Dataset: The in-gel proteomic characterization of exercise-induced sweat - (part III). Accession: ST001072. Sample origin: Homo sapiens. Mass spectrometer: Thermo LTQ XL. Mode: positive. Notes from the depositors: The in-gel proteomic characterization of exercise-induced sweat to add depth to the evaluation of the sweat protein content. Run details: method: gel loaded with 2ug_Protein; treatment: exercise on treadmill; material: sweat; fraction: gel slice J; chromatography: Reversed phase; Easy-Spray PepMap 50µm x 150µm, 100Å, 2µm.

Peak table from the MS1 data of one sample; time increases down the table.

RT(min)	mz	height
32.10	676.336	3.4e5
32.20	867.899	3.9e5
32.20	710.343	2.5e5
32.20	952.952	1.4e5
32.20	711.011	1.4e5
32.20	1085.505	1.3e5
32.20	727.342	1.2e5
32.20	876.427	6.0e4
32.30	1161.561	1.2e5
32.38	683.004	7.6e4
32.38	581.283	6.6e4
32.53	651.905	3.6e5
32.53	651.705	3.6e5
32.53	667.680	3.2e5
32.53	661.009	3.1e5
32.53	1070.643	3.0e5
32.53	528.933	2.9e5
32.53	532.282	2.6e5
32.53	535.825	2.3e5
32.53	955.568	2.1e5
32.53	1011.992	1.5e5
32.53	515.255	1.3e5
32.53	796.877	1.3e5
32.53	783.889	1.1e5
32.60	560.338	3.8e5
32.60	1395.687	3.4e5
32.60	709.338	3.3e5
32.60	453.269	3.0e5
32.60	814.376	2.6e5
32.60	807.626	2.5e5
32.60	685.331	2.4e5
32.60	725.305	1.7e5
32.60	720.331	1.7e5
32.60	713.812	1.6e5
32.60	615.329	1.3e5
32.60	569.328	1.3e5
32.60	544.253	1.2e5
32.60	1172.632	1.2e5
32.60	989.505	1.1e5
32.60	703.372	8.8e4
32.60	994.591	8.1e4
32.60	814.129	6.8e4
32.60	658.846	6.7e4
32.68	714.315	3.7e5
32.68	572.248	3.6e5
32.68	779.463	2.7e5
32.68	357.176	2.4e5
32.68	459.164	2.2e5
32.68	1229.653	1.7e5
32.68	456.244	1.7e5
32.68	719.816	1.5e5
32.68	1140.568	1.5e5
32.68	638.385	1.3e5
32.68	446.296	1.3e5
32.68	371.174	1.3e5
32.68	717.821	1.2e5
32.68	689.861	1.1e5
32.68	470.259	1.1e5
32.68	928.416	1.0e5
32.68	728.312	9.9e4
32.68	665.011	8.2e4
32.68	724.802	7.7e4
32.68	1411.652	6.9e4
32.77	1210.687	4.2e5
32.77	1034.465	4.0e5
32.77	748.261	3.6e5
32.77	649.194	3.4e5
32.77	704.929	3.3e5
32.77	591.297	2.9e5
32.77	684.654	2.8e5
32.77	578.156	2.8e5
32.77	858.433	2.6e5
32.77	705.130	2.6e5
32.77	663.361	2.3e5
32.77	1061.424	2.2e5
32.77	704.729	1.7e5
32.77	1045.452	1.6e5
32.77	645.384	1.6e5
32.77	1040.473	1.4e5
32.77	679.664	1.2e5
32.77	1033.964	1.2e5
32.77	1037.473	1.0e5
32.77	431.169	5.5e4
32.77	642.386	5.4e4
32.84	474.926	2.8e5
32.84	789.367	2.2e5
32.84	1034.965	2.0e5
32.84	1029.487	2.0e5
32.84	471.222	5.6e4
32.93	796.376	1.5e5
32.93	670.927	1.2e5
33.04	917.546	2.9e5
33.04	1026.618	1.2e5
33.13	694.364	4.3e5
33.13	1177.581	4.2e5
33.13	1034.524	4.2e5
33.13	1118.044	3.7e5
33.13	496.262	3.4e5
33.13	589.294	3.3e5
33.13	664.339	3.2e5
33.13	807.375	3.2e5
33.13	437.213	3.0e5
33.13	439.720	2.9e5
33.13	1074.517	2.8e5
33.13	850.438	2.7e5
33.13	1126.030	2.6e5
33.13	610.797	2.6e5
33.13	666.282	2.2e5
33.13	646.315	2.1e5
33.13	774.867	2.0e5
33.13	1291.624	1.8e5
33.13	848.902	1.4e5
33.13	1420.665	1.4e5
33.13	905.441	1.2e5
33.13	908.372	1.1e5
33.13	480.218	8.4e4
33.23	763.355	2.6e5
33.23	673.999	7.1e4
33.23	523.261	6.7e4
33.34	530.327	4.2e5
33.34	417.244	2.9e5
33.34	1235.607	2.5e5
33.34	799.410	6.2e4
33.45	747.716	3.9e5
33.45	675.024	3.8e5
33.45	805.383	2.5e5
33.56	916.882	4.2e5
33.56	792.262	4.1e5
33.56	924.867	2.3e5
33.56	633.333	2.0e5
33.56	994.000	1.9e5
33.56	919.890	1.9e5
33.56	783.356	1.5e5
33.56	764.268	1.4e5
33.56	1105.464	1.2e5
33.56	877.351	1.2e5
33.56	924.366	6.4e4
33.56	661.819	4.9e4
33.64	734.372	1.2e5
33.64	994.500	8.1e4
33.73	789.869	1.7e5
33.73	955.787	1.2e5
33.83	805.132	3.1e5
33.83	804.881	2.1e5
33.96	554.297	4.1e5
34.09	1038.577	4.0e5
34.09	1425.669	1.9e5
34.20	914.396	2.6e5
34.27	998.488	4.2e5
34.27	490.285	3.9e5
34.27	490.742	3.9e5
34.27	440.261	3.4e5
34.27	869.445	3.1e5
34.27	620.327	3.0e5
34.27	1041.529	2.9e5
34.27	356.217	2.8e5
34.27	770.377	2.7e5
34.27	479.249	2.6e5
34.27	1057.545	2.6e5
34.27	1050.532	2.6e5
34.27	451.270	2.5e5
34.27	980.478	2.4e5
34.27	449.223	2.1e5
34.27	378.201	2.1e5
34.27	726.394	2.0e5
34.27	484.311	1.9e5
34.27	389.238	1.9e5
34.27	399.689	1.7e5
34.27	684.707	1.7e5
34.27	1054.541	1.6e5
34.27	500.804	1.6e5
34.27	1079.494	1.5e5
34.27	698.443	1.5e5
34.27	586.846	1.5e5
34.27	1072.519	1.4e5
34.27	1066.536	1.4e5
34.27	636.300	1.4e5
34.27	1062.022	1.3e5
34.27	489.233	1.2e5
34.27	361.194	1.2e5
34.27	540.251	1.2e5
34.27	1056.548	1.2e5
34.27	597.345	1.2e5
34.27	1026.486	1.1e5
34.27	970.493	1.1e5
34.27	385.692	1.0e5
34.27	1281.676	8.7e4
34.27	1068.541	7.5e4
34.27	456.280	7.1e4
34.33	1140.598	2.1e5
34.33	691.341	1.9e5
34.33	1053.542	1.2e5
34.33	703.360	1.1e5
34.33	1125.510	8.8e4
34.33	601.318	8.5e4
34.33	504.264	7.5e4
34.40	701.371	3.1e5
34.40	543.761	9.3e4
34.40	1040.631	8.0e4
34.48	483.229	2.9e5
